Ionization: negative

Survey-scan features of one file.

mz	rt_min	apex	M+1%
500.917	0.71	3.4e2	-
114.987	0.71	3.0e2	-
402.916	0.71	2.8e2	35
502.917	0.71	2.4e2	-
386.941	0.71	2.2e2	-
388.938	0.71	1.2e2	-
616.898	0.71	1.2e2	-
418.893	0.71	7.1e1	25
116.988	0.71	5.5e1	-
731.883	0.71	4.6e1	-
426.909	0.71	4.4e1	-
146.960	0.71	4.3e1	-
272.956	0.72	6.3e2	-
288.935	0.72	3.8e2	-
516.895	0.72	2.6e2	48
274.958	0.72	2.5e2	-
273.961	0.72	2.2e2	-
174.956	0.72	2.1e2	-
501.918	0.72	2.1e2	-
503.910	0.72	1.2e2	-
632.871	0.72	1.1e2	-
387.941	0.72	1.1e2	-
160.976	0.72	1.1e2	-
615.897	0.72	9.5e1	-
304.916	0.72	9.4e1	-
290.937	0.72	7.8e1	-
744.853	0.72	7.2e1	-
115.990	0.72	6.5e1	-
762.834	0.72	5.1e1	-
631.873	0.73	9.5e1	-
646.849	0.73	7.7e1	-
747.857	0.73	4.7e1	-
242.938	0.76	6.7e2	-
158.976	0.76	6.4e2	20
410.862	0.76	4.2e2	-
245.064	0.76	1.1e2	-
326.901	0.77	5.2e2	-
145.930	0.77	5.6e1	-
548.763	0.78	9.8e2	-
632.724	0.78	7.7e2	-
716.686	0.78	6.6e2	-
800.647	0.78	6.5e2	-
884.607	0.78	5.6e2	-
718.684	0.78	4.7e2	-
802.649	0.78	4.7e2	-
550.763	0.78	4.3e2	-
886.610	0.78	4.2e2	-
634.723	0.78	4.1e2	-
968.573	0.78	3.7e2	-
1138.495	0.78	3.5e2	-
1052.539	0.78	3.4e2	-
970.571	0.78	3.4e2	-
1222.460	0.78	2.8e2	-
1306.417	0.78	2.5e2	-
1136.493	0.78	2.5e2	52
1220.458	0.78	2.2e2	-
112.985	0.78	1.7e2	-
804.654	0.78	1.6e2	-
1388.384	0.78	1.6e2	63
280.909	0.78	1.3e2	-
636.721	0.78	1.2e2	-
532.791	0.78	1.1e2	-
364.870	0.78	1.1e2	-
700.707	0.78	1.0e2	-
448.833	0.78	9.6e1	-
1055.543	0.78	7.8e1	-
1810.185	0.78	7.6e1	-
296.879	0.79	1.4e3	-
380.841	0.79	1.2e3	-
464.802	0.79	8.9e2	-
212.920	0.79	5.2e2	-
382.842	0.79	3.8e2	-
466.802	0.79	3.7e2	-
1056.537	0.79	1.5e2	-
720.683	0.79	1.4e2	-
214.920	0.79	1.1e2	-
1472.338	0.79	1.0e2	-
552.766	0.79	9.8e1	-
297.889	0.79	8.4e1	-
468.804	0.79	7.0e1	-
952.610	0.79	6.4e1	-
890.571	0.79	5.2e2	-
808.606	0.79	5.2e2	-
892.573	0.79	4.2e2	-
130.958	0.79	3.1e2	-
1144.461	0.79	1.8e2	-
844.794	0.79	1.2e2	-
1309.408	0.79	9.6e1	-
129.964	0.79	9.2e1	-
928.758	0.79	9.1e1	-
1053.520	0.79	6.0e1	-
1204.482	0.79	5.6e1	-
128.957	0.80	2.8e3	-
302.841	0.80	5.0e2	-
470.765	0.80	4.7e2	-
812.574	0.80	2.4e2	-
424.988	0.80	2.0e2	-
898.534	0.80	1.7e2	-
388.804	0.80	1.6e2	-
676.871	0.80	1.3e2	-
1290.469	0.80	6.4e1	-
1370.429	0.80	4.6e1	-
257.066	0.81	6.1e2	-
814.568	0.81	1.5e2	-
1384.405	0.81	4.6e1	-
173.102	0.82	1.1e3	11
104.033	0.82	8.3e2	-
131.081	0.82	3.4e2	-
154.061	0.82	9.6e1	-
131.045	0.83	4.8e2	-
114.021	0.83	5.1e1	-
132.028	0.84	1.5e3	6
145.059	0.84	1.1e3	-
127.049	0.84	2.0e2	-
678.646	0.84	1.4e2	-
542.718	0.84	1.2e2	-
146.046	0.85	5.0e2	-
232.898	0.85	3.7e2	-
368.831	0.85	3.4e2	-
504.762	0.85	3.3e2	-
640.694	0.85	2.7e2	-
259.023	0.85	2.7e2	-
333.059	0.85	2.7e2	-
350.822	0.85	2.0e2	-
602.743	0.85	1.5e2	-
128.034	0.85	1.4e2	-
776.628	0.85	1.3e2	-
530.877	0.85	9.3e1	-
394.949	0.85	9.0e1	-
468.754	0.85	7.6e1	-
245.042	0.85	5.3e2	-
162.940	0.85	4.9e2	-
102.056	0.85	8.1e1	-
165.040	0.85	8.0e1	-
197.918	0.86	2.7e2	-
330.873	0.86	8.9e1	-
107.993	0.87	5.4e1	-
353.091	0.88	2.3e2	-
603.000	0.88	1.6e2	-
362.713	0.90	4.5e1	-
700.977	0.91	7.7e1	-
135.031	0.91	4.2e1	-
565.045	0.92	7.4e2	18
316.741	0.92	1.9e2	-
126.907	0.92	8.7e1	-
318.740	0.92	8.6e1	-
738.927	0.92	7.4e1	-
232.893	0.93	2.2e2	-
549.055	0.93	5.9e1	-
575.012	0.94	4.6e2	-
197.920	0.94	2.0e2	-
606.068	0.94	1.8e2	-
920.106	0.94	1.2e2	-
194.938	0.94	1.1e2	-
710.942	0.94	8.2e1	-
535.035	0.94	7.4e1	-
577.009	0.94	6.7e1	-
267.071	0.94	5.6e1	-
439.073	0.95	4.1e3	-
781.197	0.95	1.7e3	29
404.101	0.95	1.5e3	-
377.084	0.95	9.3e2	18
683.222	0.95	7.7e2	26
440.088	0.95	6.6e2	-
1161.269	0.95	5.9e2	43
917.129	0.95	3.7e2	-
819.146	0.95	3.5e2	-
441.084	0.95	2.8e2	-
746.226	0.95	2.3e2	28
405.110	0.95	2.2e2	-
1297.206	0.95	1.6e2	-
261.072	0.95	1.4e2	-
784.195	0.95	6.9e1	-
649.175	0.95	5.1e1	-
549.165	0.95	4.7e1	-
422.020	0.96	1.7e3	-
601.130	0.96	1.6e3	21
566.154	0.96	1.1e3	22
503.161	0.96	4.8e2	-
943.252	0.96	4.3e2	-
175.024	0.96	3.6e2	-
242.078	0.96	3.4e2	-
424.024	0.96	3.3e2	-
423.029	0.96	3.1e2	-
342.113	0.96	3.1e2	-
209.065	0.96	3.0e2	-
179.056	0.96	2.6e2	-
539.135	0.96	2.5e2	-
1004.217	0.96	2.1e2	-
376.036	0.96	2.1e2	-
845.271	0.96	1.9e2	-
323.033	0.96	1.1e2	-
551.179	0.96	7.4e1	-
113.031	0.96	7.0e1	-
1346.327	0.96	6.9e1	-
166.975	0.96	6.0e1	-
161.045	0.96	5.4e1	-
146.048	0.96	4.3e1	-
540.051	0.96	2.7e2	-
337.076	0.96	2.0e2	-
760.072	0.96	1.3e2	-
557.956	0.96	8.4e1	-
146.044	0.96	5.3e1	-
737.066	0.97	1.3e2	-
577.983	0.97	4.8e1	-
115.003	0.98	1.9e2	-
368.815	0.99	4.2e1	-
133.013	1.00	3.1e2	-
566.054	1.01	1.1e2	-
491.988	1.03	5.7e1	-
503.162	1.12	1.3e2	23
142.998	1.20	4.5e1	-
341.111	1.21	4.5e1	-
423.031	1.28	1.4e2	-
422.021	1.29	1.0e3	-
424.022	1.29	2.0e2	-
137.008	1.29	4.2e1	-
643.172	1.30	6.4e1	-
337.078	1.35	1.4e2	-
254.080	1.35	8.8e1	-
338.074	1.35	4.7e1	-
330.036	1.40	4.2e1	-
128.035	1.41	8.6e1	-
651.113	1.42	7.2e1	-
637.123	1.42	5.5e1	-
306.074	1.43	7.9e2	-
344.034	1.43	1.6e2	-
254.079	1.43	1.5e2	15
288.065	1.43	7.8e1	-
308.079	1.43	7.0e1	-
179.048	1.43	6.6e1	-
272.089	1.44	2.4e2	14
666.074	1.44	2.0e2	67
307.081	1.44	1.2e2	-
143.046	1.44	9.2e1	-
210.089	1.44	7.3e1	-
338.067	1.44	5.9e1	-
160.009	1.44	5.3e1	-
703.065	1.47	1.6e2	-
665.108	1.48	1.7e2	-
721.034	1.48	4.3e1	-
719.044	1.49	1.0e2	-
357.991	1.50	3.4e3	-
1024.144	1.50	1.1e3	-
718.031	1.50	1.8e2	-
815.988	1.50	6.4e1	-
1077.055	1.50	6.2e1	-
1690.248	1.50	5.6e1	-
439.978	1.50	4.5e1	-
689.068	1.50	4.2e1	-
1026.145	1.51	3.7e2	39
758.016	1.51	7.2e1	-
1421.136	1.52	6.4e1	-
742.014	1.52	4.4e1	-
1021.143	1.54	1.7e2	50
248.849	1.54	5.8e1	-
540.054	1.55	2.1e2	-
345.913	1.57	6.2e1	-
274.992	1.59	1.2e2	-
742.022	1.59	4.9e1	-
755.014	1.61	9.8e2	-
456.947	1.61	1.1e2	-
757.015	1.62	3.1e2	-
362.030	1.62	8.9e1	-
759.012	1.62	6.0e1	-
756.019	1.63	2.7e2	-
357.769	1.64	5.3e1	-
691.016	1.64	4.9e1	-
740.038	1.65	7.0e1	-
508.906	1.65	4.1e1	-
719.060	1.66	9.6e1	-
758.023	1.66	9.1e1	-
361.041	1.67	1.9e2	-
1134.008	1.67	9.2e1	-
637.110	1.67	8.1e1	-
1114.044	1.67	5.8e1	-
739.042	1.67	2.1e2	-
227.024	1.67	5.3e1	-
278.068	1.67	4.0e1	-
769.970	1.68	7.1e2	29
437.985	1.68	3.2e2	20
274.992	1.68	1.5e2	13
116.018	1.68	1.2e2	-
743.017	1.68	5.8e1	-
867.939	1.68	5.4e1	-
241.003	1.68	4.7e1	-
358.596	1.69	6.4e2	-
1130.016	1.69	4.3e2	54
717.060	1.69	3.5e2	28
741.025	1.69	2.3e2	-
259.012	1.69	2.3e2	-
290.988	1.69	6.2e1	-
868.945	1.69	5.6e1	-
359.021	1.70	1.8e3	-
360.016	1.70	1.7e3	-
358.473	1.70	5.6e2	-
1129.012	1.70	2.0e2	-
637.099	1.70	8.7e1	26
248.847	1.70	8.4e1	-
767.984	1.70	4.8e1	-
797.015	1.70	4.5e1	-
1135.021	1.70	4.2e1	-
161.987	1.71	1.8e2	8
690.017	1.71	1.8e2	-
195.036	1.71	6.4e1	-
128.034	1.71	4.2e1	-
526.950	1.73	1.1e2	53
330.119	1.84	1.2e2	-
137.010	1.84	5.6e1	-
763.215	1.87	1.4e2	-
611.142	1.89	8.2e2	27
664.054	1.89	8.3e1	-
180.067	1.89	7.4e1	-
344.038	1.90	5.6e1	-
513.145	1.91	1.7e2	21
137.008	1.95	4.6e1	-
515.161	1.97	1.5e2	26
645.185	1.98	1.3e2	-
764.217	1.98	5.4e1	-
647.202	2.02	1.7e2	-
685.192	2.06	9.7e1	-
130.088	2.06	6.1e1	-
645.185	2.10	1.1e2	-
137.008	2.16	5.0e1	-
358.026	2.18	6.9e1	24
340.127	2.19	1.1e2	-
500.142	2.24	2.8e2	27
362.035	2.25	7.5e1	-
372.034	2.30	1.6e3	-
373.045	2.30	3.4e2	-
374.042	2.30	2.6e2	17
536.110	2.32	3.3e2	27
137.011	2.38	5.1e1	-
464.073	2.39	1.0e2	-
481.065	2.40	4.5e1	-
224.058	2.41	1.7e2	-
179.039	2.43	2.2e2	-
341.095	2.44	2.1e2	-
401.991	2.46	4.7e1	-
303.073	2.47	1.8e2	-
164.070	2.56	1.0e2	-
122.026	2.57	5.5e1	-
147.043	2.57	4.6e1	-
407.035	2.58	2.6e2	-
176.035	2.58	8.0e1	-
406.025	2.59	1.5e3	-
408.030	2.59	3.0e2	-
463.048	2.59	2.5e2	-
479.043	2.59	2.5e2	-
422.027	2.59	2.2e2	-
338.087	2.59	2.2e2	19
480.040	2.59	5.8e1	-
464.057	2.59	4.7e1	-
493.022	2.59	4.0e1	-
477.024	2.60	1.8e2	29
315.074	2.66	1.1e2	-
374.059	2.68	2.9e2	-
338.088	2.75	7.9e1	-
138.056	2.77	1.0e2	-
572.082	2.83	1.3e2	-
404.005	2.83	1.3e2	-
478.087	2.87	6.5e2	-
480.085	2.87	1.3e2	-
353.102	2.87	8.7e1	-
727.193	2.97	2.5e2	32
386.062	2.98	1.8e2	-
508.098	3.14	1.0e2	-
323.136	3.16	3.0e2	-
624.040	3.21	9.2e1	-
429.987	3.21	8.5e1	-
384.987	3.21	7.0e1	-
152.012	3.21	6.3e1	-
286.067	3.21	2.3e2	-
161.080	3.21	1.1e2	-
153.019	3.21	9.7e1	-
371.100	3.22	8.1e1	-
203.083	3.23	6.0e1	-
137.010	3.25	5.6e1	-
486.047	3.28	1.2e2	-
388.076	3.29	4.8e1	-
551.180	3.30	9.0e1	44
343.067	3.31	1.4e2	-
591.022	3.38	2.1e2	-
496.104	3.38	1.4e2	-
493.099	3.39	1.8e3	-
494.102	3.39	1.7e3	-
428.108	3.39	1.7e2	-
940.168	3.40	3.2e2	-
993.081	3.40	1.4e2	-
942.166	3.40	1.1e2	-
445.043	3.40	5.9e1	-
545.017	3.40	4.9e1	-
448.048	3.41	2.6e3	-
449.038	3.41	1.8e3	-
815.155	3.41	4.8e2	34
895.119	3.41	3.3e2	-
450.051	3.41	3.3e2	-
447.687	3.41	3.0e2	-
948.027	3.41	2.9e2	49
479.046	3.41	2.4e2	25
